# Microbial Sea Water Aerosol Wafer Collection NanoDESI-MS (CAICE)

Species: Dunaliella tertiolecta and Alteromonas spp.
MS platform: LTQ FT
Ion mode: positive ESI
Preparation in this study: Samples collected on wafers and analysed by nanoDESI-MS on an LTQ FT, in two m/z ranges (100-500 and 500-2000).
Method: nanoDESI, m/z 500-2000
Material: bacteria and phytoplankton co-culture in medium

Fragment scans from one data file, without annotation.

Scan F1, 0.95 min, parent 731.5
663.4:999 713.5:48

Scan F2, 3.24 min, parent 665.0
551.3:150 552.3:216 553.4:47 607.3:999 608.3:960 609.3:160 647.4:24

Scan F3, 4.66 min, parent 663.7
551.2:299 552.3:49 607.2:999 608.3:155

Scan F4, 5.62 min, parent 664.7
551.3:194 552.3:174 607.3:999 608.2:741 609.3:48
